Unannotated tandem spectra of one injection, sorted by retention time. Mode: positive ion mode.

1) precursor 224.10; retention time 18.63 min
164.9840 78
176.9453 183
177.9528 999
180.0338 24
181.8328 25
183.0047 42
196.0470 34
206.0658 139
207.0190 29

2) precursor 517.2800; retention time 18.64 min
279.2408 29
331.0687 36
371.2485 30
389.2209 135
396.9229 30
434.7288 30
437.4192 35
443.0909 33
453.1413 122
455.1898 42
457.3980 137
459.2381 70
471.1713 146
472.0511 63
473.1766 79
481.1254 193
482.1848 31
485.3028 51
487.2036 89
489.2275 61
499.1182 999
500.0872 60

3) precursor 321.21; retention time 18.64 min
165.1155 27
195.2510 28
206.1710 26
221.2148 24
228.9327 53
237.0897 22
246.0971 27
257.0827 53
258.2197 33
259.1252 32
262.9663 37
273.1591 25
275.0455 210
275.9164 32
277.2648 33
280.1237 31
285.1487 205
289.1913 28
291.3075 52
293.0385 69
303.1031 999
304.1568 44

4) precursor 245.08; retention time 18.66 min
136.0569 43
156.0654 38
170.9924 113
175.1176 55
185.1628 80
186.0242 39
187.0564 66
189.1025 54
197.0982 41
199.1266 322
200.1425 107
202.2060 73
203.1949 202
204.0642 82
209.0784 114
215.9744 46
217.1380 354
224.2066 42
226.0802 89
227.0292 999
228.2604 74
230.1453 74

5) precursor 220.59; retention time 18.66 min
144.8762 46
150.0659 62
160.0181 55
161.1434 82
162.1629 81
164.2132 48
165.1845 45
170.0128 65
174.1386 62
175.0375 148
176.1016 157
177.1750 115
178.0191 350
179.1398 228
191.1827 104
192.0248 277
193.1518 224
199.8477 63
202.0009 999
203.0348 632
204.0391 177
205.8547 55

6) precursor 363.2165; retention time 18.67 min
207.1902 27
249.0694 27
252.1862 57
263.1579 28
273.1079 30
275.2106 35
281.3070 28
283.1895 26
285.0422 34
299.0813 70
303.1414 85
304.2147 48
317.0452 164
317.8922 107
319.2632 64
321.2644 47
327.0858 265
332.9596 43
335.1418 32
344.1911 79
345.1187 999
346.2130 77

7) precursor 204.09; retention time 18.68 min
125.9250 600
138.0438 75
143.9088 53
157.9892 28
162.2016 51
163.0757 21
167.9113 283
176.0243 43
185.9631 999
186.9789 23
204.0935 140

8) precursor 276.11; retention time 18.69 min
137.1053 58
138.0408 42
150.0232 33
164.1444 51
182.0585 33
186.0767 49
203.0467 37
214.0133 42
215.1555 57
216.1966 86
229.2830 91
230.2080 131
232.0445 82
234.2545 53
240.1395 52
244.2187 93
246.0629 53
248.1228 145
257.1048 129
258.1013 999
258.9096 34
261.3110 31

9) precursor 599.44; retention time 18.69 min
348.8412 46
395.1937 54
425.0075 50
453.3506 67
455.0561 50
494.3043 40
498.9702 87
507.1214 49
509.1023 40
519.2090 62
520.2305 55
537.2496 146
540.9612 46
553.1038 58
554.3191 61
554.8606 54
555.3981 66
557.2492 91
563.1235 224
569.0129 98
581.1412 999
582.1159 80

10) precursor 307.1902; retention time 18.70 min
207.0413 20
219.1647 20
229.1368 27
232.9813 41
235.2171 21
243.1116 32
247.1853 51
253.1890 23
261.1000 133
262.1293 31
263.1368 22
264.0728 30
271.1047 107
277.1446 25
279.2596 31
288.1936 35
289.0703 999
290.1132 54

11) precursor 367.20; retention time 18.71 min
133.1589 43
250.9027 42
301.2766 51
307.0694 69
320.9717 141
322.2870 107
324.1502 45
331.1539 136
337.1169 98
338.0561 62
348.1577 125
348.9966 729
350.2552 54
352.2426 999
353.1654 235

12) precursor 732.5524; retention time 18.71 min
303.8645 167
338.9052 288
404.2989 243
445.3500 175
466.1454 188
514.1129 335
537.3571 526
604.3354 163
611.4185 236
656.4326 185
661.1777 407
675.3401 162
679.7992 364
686.0184 219
686.9205 249
687.8517 155
688.6019 288
696.3498 350
701.0560 159
702.0952 144
714.1459 999
715.1313 454

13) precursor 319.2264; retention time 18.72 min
119.0525 35
135.0637 55
155.0524 29
157.1447 27
159.0506 29
171.0577 27
181.1524 46
183.0850 49
189.0805 45
195.1410 47
197.0961 120
209.0897 74
223.1723 83
225.1665 47
241.1232 72
255.1469 115
259.0914 27
265.2101 112
273.1577 79
277.2455 38
283.1933 423
301.1714 999

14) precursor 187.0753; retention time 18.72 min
87.9777 219
96.9523 74
101.9654 70
107.0072 105
114.8779 97
125.1474 68
127.0448 98
128.1257 80
129.1720 73
130.0643 68
131.0252 414
140.9736 436
142.9670 60
144.1075 240
145.1118 316
145.9733 154
154.9147 57
159.0745 490
166.0253 145
169.0138 999
169.7989 127
172.1423 101

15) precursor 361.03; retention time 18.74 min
170.9925 24
173.1261 37
232.0875 24
234.0651 558
277.1934 39
283.1824 42
297.2344 42
300.2901 27
301.1725 90
303.0395 56
315.2765 178
316.2823 60
317.2596 77
318.1037 42
319.2407 54
325.1226 199
329.1425 45
331.1468 61
333.2888 51
342.1950 336
343.1158 999
344.0183 71

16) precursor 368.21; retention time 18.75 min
275.2264 34
304.0774 56
305.2519 69
311.2839 33
321.2192 46
322.1028 75
323.1118 126
325.3344 51
333.0819 35
337.1980 79
338.1479 36
349.1900 107
350.1877 265
351.2204 221
352.2010 999
353.1789 368
354.2340 67

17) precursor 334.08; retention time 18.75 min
219.1282 54
231.0720 76
242.1113 51
245.2807 47
269.2209 53
271.1860 48
272.0294 59
273.2031 92
274.2318 95
275.1562 106
287.1805 138
288.0461 214
289.0475 247
290.2862 75
291.2375 133
297.1831 107
298.1906 192
305.0052 46
306.1545 116
315.2220 784
316.0663 999
317.0979 142

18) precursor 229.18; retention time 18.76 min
82.9370 20
126.0185 25
129.0131 40
146.8917 35
148.0745 20
156.9880 31
169.0865 55
170.0311 26
171.0332 48
173.0026 89
179.0621 20
183.0214 41
184.9388 44
186.1125 37
187.0324 113
188.0065 49
193.0824 51
198.9756 37
201.0956 130
211.1542 999
212.2087 46
214.2157 52

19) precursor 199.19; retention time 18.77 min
81.9689 75
82.8767 83
95.9483 106
96.9309 152
97.9490 96
108.0401 67
113.9758 111
120.9750 67
121.9935 103
124.0793 65
129.0697 68
136.0321 65
139.0798 146
142.8951 143
153.0869 72
156.9883 236
158.0402 70
163.0173 96
168.8376 65
170.9547 145
181.0642 999
182.0435 246

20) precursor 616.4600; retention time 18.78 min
175.0998 52
232.7531 116
307.1480 68
348.9082 144
406.9075 60
414.9668 59
437.2997 72
452.1583 56
516.3265 71
522.3436 65
523.4781 69
539.4080 121
553.1416 93
554.2912 60
570.3988 59
571.0424 111
573.2897 109
580.1318 176
581.1694 208
586.2471 142
598.1317 517
599.1572 999

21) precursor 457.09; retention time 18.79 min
189.0555 45
190.8383 67
265.2592 67
283.1688 139
301.1646 63
311.1573 286
329.0722 639
330.0723 97
393.1994 114
393.9784 55
398.9474 41
403.2184 46
410.2104 62
411.1378 300
412.2457 45
413.3413 105
420.2774 72
421.2124 246
429.1129 76
438.2094 358
439.0821 999
440.0478 53

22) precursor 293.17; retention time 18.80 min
179.0570 25
181.0602 53
182.0400 190
183.0416 111
193.1022 39
205.2602 26
211.0669 34
215.1333 30
219.2177 176
220.2146 94
229.1900 38
233.2792 43
235.2112 32
245.0241 26
247.1030 220
249.1940 41
257.0761 151
261.1014 47
263.0232 43
264.9502 67
275.0629 999
276.0620 52

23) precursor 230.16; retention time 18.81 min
170.0409 32
171.0288 999
171.8339 22
184.1365 41
188.1528 44
202.1618 64
212.0439 115
230.1563 158

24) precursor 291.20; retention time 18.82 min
151.1723 39
163.1455 27
191.0906 49
202.9688 35
209.1145 27
215.1711 30
227.1483 65
229.1563 33
231.2226 61
233.0068 38
237.1197 45
245.2598 179
247.2071 59
248.1433 32
249.2386 52
255.1165 115
256.1547 33
261.1180 51
263.2947 66
272.1987 44
273.1156 999
274.0890 74

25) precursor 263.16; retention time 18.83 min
147.0782 21
152.9444 20
163.1201 25
165.0697 21
176.1036 30
185.2372 26
187.0371 20
189.0516 44
198.9314 38
203.0329 76
205.0888 49
207.1283 35
217.1754 182
219.2066 40
221.0446 159
227.1572 88
230.9781 30
233.1940 46
235.0910 64
244.1465 31
245.1021 999
246.0562 52

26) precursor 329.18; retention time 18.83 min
182.9914 27
199.0926 58
223.1745 23
226.8076 47
251.2009 30
254.3073 28
255.2404 34
257.1685 24
265.1471 122
267.0755 28
269.0838 60
271.1982 26
281.1602 47
283.0826 200
284.2613 33
285.0914 30
287.1011 89
293.1328 290
297.1765 28
299.1718 98
300.9770 54
311.1045 999

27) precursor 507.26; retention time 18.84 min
251.3100 49
342.9399 60
344.7891 75
345.3474 58
362.0482 63
375.2506 74
379.1935 73
401.2006 54
447.2060 100
449.3034 117
452.7999 73
456.8442 63
460.3927 51
462.0292 58
463.1055 188
471.2595 395
477.2701 92
479.2010 75
488.6503 76
489.2127 999
489.9414 72
492.4005 55

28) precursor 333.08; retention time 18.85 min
227.0608 35
241.0415 35
255.0795 59
269.1148 134
271.1609 101
273.1968 101
287.1624 285
288.1936 43
289.2156 44
297.1110 268
303.0556 42
305.1611 126
306.1195 36
314.2451 136
315.1654 999
316.1978 37

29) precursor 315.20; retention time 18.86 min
156.9164 24
185.0667 22
195.1831 23
203.1392 21
215.1034 25
217.1899 35
225.0996 25
229.0326 23
241.0525 88
251.0449 60
255.2078 62
255.9900 26
259.1758 45
269.1208 216
271.0710 41
273.1098 48
279.1456 104
282.9298 20
285.2399 24
287.0362 71
297.1426 999
298.2817 24

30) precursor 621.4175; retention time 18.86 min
277.2176 21
341.0554 16
376.3911 16
414.9266 14
466.1371 25
469.2333 18
475.0479 16
487.4491 25
493.1171 25
519.2292 22
522.2680 14
540.4186 14
545.3002 31
563.7480 39
575.2476 26
577.2786 22
585.2021 138
590.9202 22
602.8513 50
603.3772 195
604.3328 58
621.4203 999

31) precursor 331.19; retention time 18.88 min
151.1133 26
163.1623 27
182.8938 31
187.1451 24
191.0707 36
203.2301 30
225.0494 45
243.0788 78
253.1216 28
255.0203 30
256.8950 27
267.1295 61
271.1409 101
275.2094 33
285.1002 189
287.1710 76
289.2414 41
295.2243 153
301.1708 89
302.9651 24
313.0985 999
314.1547 31

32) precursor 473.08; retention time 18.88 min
276.9893 146
279.1797 78
291.1509 40
297.1855 71
309.3031 50
315.3205 99
327.1539 88
345.0269 101
346.1107 45
409.2549 51
412.9986 50
425.1053 44
426.1717 49
427.1131 202
428.0543 91
429.1624 62
431.1231 51
437.0674 345
445.2483 39
454.2014 413
455.0809 999
456.1895 79

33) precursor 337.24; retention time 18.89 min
161.1138 36
211.0050 27
215.1489 70
221.0944 81
249.1294 23
263.1712 235
267.2462 24
273.0871 32
275.1147 46
277.1063 43
281.1826 30
283.1664 39
291.0959 137
292.0453 44
293.0584 30
295.1067 69
301.0869 468
301.8935 22
307.3611 34
309.1086 45
319.1499 999
320.1782 74

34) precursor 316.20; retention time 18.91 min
174.1550 29
200.1418 21
202.0924 41
232.2063 35
234.1180 25
241.0051 20
241.9589 75
255.2680 42
256.1712 138
260.0198 57
270.1161 267
271.1738 25
272.0324 36
273.1220 23
274.1172 129
280.2612 78
285.9667 31
288.1136 47
298.0623 999
299.0775 146

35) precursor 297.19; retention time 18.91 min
121.1600 35
147.0640 49
157.1183 75
159.1010 84
183.2135 53
197.0633 40
209.0941 49
211.1472 53
223.1196 48
227.1374 34
235.0516 39
237.0599 195
241.1934 38
251.0883 580
252.1360 33
253.0456 172
255.1366 68
261.2450 120
269.1378 114
278.1861 42
279.0534 999
280.0932 85

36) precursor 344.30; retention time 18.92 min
240.2640 409
241.2095 999
326.1585 112
327.1604 34

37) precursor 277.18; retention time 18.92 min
147.1069 26
149.0854 48
153.0310 24
179.1561 22
189.2354 37
191.0983 25
199.1512 29
202.9665 38
204.9252 31
213.1628 39
217.0766 99
219.1149 39
221.0159 84
231.2157 122
233.1648 51
235.0513 118
241.1673 41
247.1859 25
249.0774 125
259.1332 999
260.1208 44
262.1150 30

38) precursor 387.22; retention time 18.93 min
128.9085 33
130.9007 48
132.8986 37
142.9278 38
144.9940 106
158.9931 68
171.0717 47
199.1731 34
203.2344 43
213.1831 49
227.1949 40
231.0671 57
255.1093 34
259.0775 36
273.1649 130
323.2028 80
325.2208 37
340.9893 116
342.1324 36
343.2549 32
351.0976 55
369.1182 999

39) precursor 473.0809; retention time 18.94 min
277.0436 154
279.2102 45
315.0174 114
316.3049 98
327.0638 56
328.3586 78
347.1959 33
393.3134 31
399.2175 43
410.2153 49
411.2158 70
413.1376 50
427.1214 94
428.1904 35
429.2955 128
431.4464 32
437.0867 228
438.1723 124
444.2583 40
455.0918 999
456.1680 413
457.0966 64

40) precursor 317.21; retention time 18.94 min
135.1483 26
187.1223 24
189.0385 28
204.9764 34
211.0948 26
215.0821 37
239.1765 42
243.1324 50
253.2631 44
255.1890 26
257.1353 132
259.1167 22
261.1429 27
271.0861 218
273.0496 52
275.2605 29
281.3062 98
285.2029 31
287.2201 28
289.0828 73
299.0417 999
300.1245 28

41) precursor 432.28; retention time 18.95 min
276.3307 43
308.1589 79
309.9263 66
313.1448 68
343.0920 42
357.7771 65
369.2562 88
372.8773 101
386.1520 119
387.0757 921
388.2782 187
389.4601 112
390.0560 197
390.8442 59
396.1475 131
397.1024 126
401.6677 78
404.0775 56
413.1539 81
414.0137 999
415.1203 219
418.0654 51

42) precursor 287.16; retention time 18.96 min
145.0944 29
185.0530 28
187.2076 107
201.0835 35
203.1440 48
207.0330 30
217.1241 149
223.0171 36
225.1084 33
227.1145 138
229.2001 41
231.1839 48
241.0896 213
244.0381 26
245.2601 87
251.1677 66
257.0785 33
259.1240 96
269.1364 999
270.0647 98
272.1525 45
287.1638 123

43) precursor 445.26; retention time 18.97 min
283.2684 30
318.0624 35
341.1318 35
355.2962 41
357.2259 47
360.9603 37
363.2919 65
367.2743 33
371.3112 42
381.2035 104
383.2631 36
385.1946 53
396.9655 32
399.1106 147
399.8912 48
401.1947 64
409.2127 147
410.4312 38
415.2268 80
426.3003 88
427.1858 999
428.0548 119

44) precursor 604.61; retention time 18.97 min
447.2039 72
477.3636 91
485.3968 105
493.4069 81
497.1890 69
522.9914 85
532.0305 74
540.5477 93
541.1220 164
541.9048 86
545.2296 76
546.3594 66
556.1094 69
558.2238 130
559.3973 176
566.8539 114
569.1927 459
574.3837 65
575.3327 64
586.0537 999
586.9559 206
587.4866 411

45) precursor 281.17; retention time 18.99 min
191.0654 49
207.2564 58
208.1310 54
217.1757 31
221.1224 73
222.0790 28
223.0952 37
225.1295 81
233.0192 56
235.0257 201
235.9429 52
237.0675 68
238.1348 28
239.1322 60
240.1460 34
245.1638 156
249.1056 34
251.1287 41
253.1474 107
263.0412 999
263.8826 51
272.7211 42

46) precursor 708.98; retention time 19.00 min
255.2248 123
399.0708 162
497.3336 181
508.9962 213
510.3209 115
534.4987 111
552.3921 134
563.5286 113
566.3856 151
575.2462 134
584.6420 123
587.3961 119
610.4758 159
635.6426 225
649.4637 299
655.2375 229
663.8666 169
664.7411 480
669.2255 214
673.0869 293
690.3423 519
691.2297 999

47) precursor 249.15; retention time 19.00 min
175.1568 30
189.1054 179
193.0695 56
203.1818 81
205.1524 28
207.0971 54
213.0800 77
221.0606 63
231.0825 999
231.9250 23

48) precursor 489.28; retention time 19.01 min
203.0602 29
329.0334 32
361.2478 25
401.2241 26
409.1608 34
410.3053 25
411.2021 25
425.2753 114
426.4388 53
428.3224 32
429.0998 39
432.9766 25
443.1218 244
443.9843 64
445.1927 101
453.0626 259
454.2058 41
458.0994 31
461.1776 45
470.1406 149
471.1077 999
472.0742 155

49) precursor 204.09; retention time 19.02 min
95.9190 28
125.9343 769
129.9855 57
134.1460 23
138.0893 123
144.0230 30
158.0407 25
160.0693 36
162.1472 76
167.9601 467
176.1142 77
185.9977 999
187.0403 42
204.0881 262

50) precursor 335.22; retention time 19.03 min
177.0833 25
217.1120 24
233.2074 39
237.1928 22
239.0488 24
255.1651 45
257.1158 36
271.1912 45
273.1180 55
275.1340 44
281.0662 24
287.1297 24
289.1364 133
290.1684 31
299.1302 189
305.1967 30
307.1161 44
316.1386 21
317.1448 999
318.0379 41

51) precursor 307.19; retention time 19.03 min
139.0515 40
167.0643 84
181.0621 31
181.8926 75
203.0921 34
219.1710 53
231.1445 30
233.1665 53
243.1658 48
245.0995 46
247.1826 141
261.0978 199
261.9772 29
263.0717 41
265.1316 35
271.1554 145
275.0599 36
277.1906 50
279.0883 34
288.3305 54
289.0898 999
290.0355 97

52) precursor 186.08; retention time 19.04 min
60.0476 49
96.0165 21
126.0268 194
126.9896 102
130.0876 39
137.9684 69
140.0773 41
142.0472 54
144.1238 241
153.8707 41
158.0704 83
168.0310 999
168.9445 42

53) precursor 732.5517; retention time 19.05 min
252.9283 91
270.9305 117
375.4428 80
410.1389 123
459.1997 214
490.3640 164
503.0865 79
528.3516 156
588.3146 117
600.2410 152
607.9827 75
639.3109 93
654.9706 150
674.6193 85
679.0908 112
688.1990 406
695.9392 101
696.5872 384
701.9311 155
702.6567 136
714.2093 999
715.0239 498

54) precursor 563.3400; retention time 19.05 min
417.0935 88
419.2658 310
435.0399 111
436.2124 114
443.3159 56
451.4357 81
461.2072 72
475.2809 84
478.0363 47
481.1072 138
491.3085 84
503.2886 79
510.1067 83
512.9464 67
517.2394 139
518.1981 264
519.2158 67
527.2542 226
534.1245 53
535.2963 55
544.9967 999
545.9865 87

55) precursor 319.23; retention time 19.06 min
157.1311 34
183.0496 37
197.1181 64
223.1973 31
231.0647 39
233.1449 36
241.1511 35
245.1634 27
247.1488 22
255.1455 47
257.1727 28
259.0136 38
265.2040 50
273.1172 168
275.1855 28
277.2110 45
283.1257 285
289.0819 33
291.2184 42
301.1192 999
302.2001 33
310.0339 23

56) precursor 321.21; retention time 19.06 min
177.1221 34
203.0941 29
205.1873 36
213.1387 25
215.1259 24
233.1980 39
239.1248 24
247.2734 40
257.1438 35
261.0686 86
267.1753 43
275.1036 173
276.1295 29
279.0283 31
285.1069 187
289.1899 44
291.2156 71
293.2642 74
302.3058 25
303.0363 999
303.8929 42
305.9613 41

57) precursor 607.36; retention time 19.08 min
337.3382 55
399.1545 55
452.3072 57
463.2758 999
464.2795 227
469.3681 59
480.2635 57
504.1959 66
505.9174 85
519.2606 59
527.4609 56
543.1537 55
544.9407 62
561.0046 77
563.1346 230
564.3212 67
570.6795 75
571.2598 224
577.3541 138
589.1724 881
590.2359 201
598.1609 53

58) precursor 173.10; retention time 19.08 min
66.9226 57
94.9060 590
128.9348 99
131.0735 147
142.9761 182
145.0096 999
154.9814 213
158.0784 53

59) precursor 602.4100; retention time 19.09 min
171.2236 195
223.2148 27
231.0337 33
303.1957 115
394.1090 28
397.2055 43
400.3001 27
415.1795 43
475.0821 31
505.2348 30
523.7642 62
527.9284 55
556.2375 72
556.8713 46
558.2026 87
566.2120 56
567.0300 109
574.2413 34
583.8716 211
584.5058 197
585.1337 999
586.2197 45

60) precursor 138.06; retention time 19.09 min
93.0725 32
95.9154 999
96.9480 417
109.9090 168
120.0018 250
120.9218 55

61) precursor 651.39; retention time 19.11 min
435.2112 56
440.1305 61
481.8165 63
505.4117 78
507.3714 646
522.2617 54
523.3181 76
529.2333 68
541.9670 52
571.2937 77
575.6154 62
577.1837 54
589.2327 83
605.3561 201
607.1965 140
615.0245 443
615.7804 67
620.9431 84
623.2491 100
633.2089 999
633.8397 164
634.3534 116

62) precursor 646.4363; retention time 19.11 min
284.2166 34
425.5087 41
448.2630 31
481.4270 63
482.0741 31
486.4948 41
497.1803 45
516.1479 33
540.1989 32
568.5409 38
582.3885 32
585.2349 74
586.1618 80
595.0828 40
600.0679 33
601.1929 79
609.3536 53
610.3413 105
611.3793 107
627.9760 210
628.4905 308
629.2444 999

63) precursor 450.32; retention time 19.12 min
289.1721 97
293.2267 79
351.2460 271
352.1829 80
361.3097 66
368.3214 75
369.0455 132
387.1821 942
389.1055 144
395.4319 143
396.3273 73
404.2263 85
405.1561 400
406.0102 124
407.1633 65
413.1060 112
414.0877 230
414.7098 96
415.2286 400
431.2473 121
432.2350 999
433.1514 896

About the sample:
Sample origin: Ircinia campana
Instrument: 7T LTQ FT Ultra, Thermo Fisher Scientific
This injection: treatment: inhalant reef water; method: reverse phase LC, positive ESI, FT-ICR; material: seawater dissolved organic matter extract; setting: near-shore hard bottom reef
Dataset: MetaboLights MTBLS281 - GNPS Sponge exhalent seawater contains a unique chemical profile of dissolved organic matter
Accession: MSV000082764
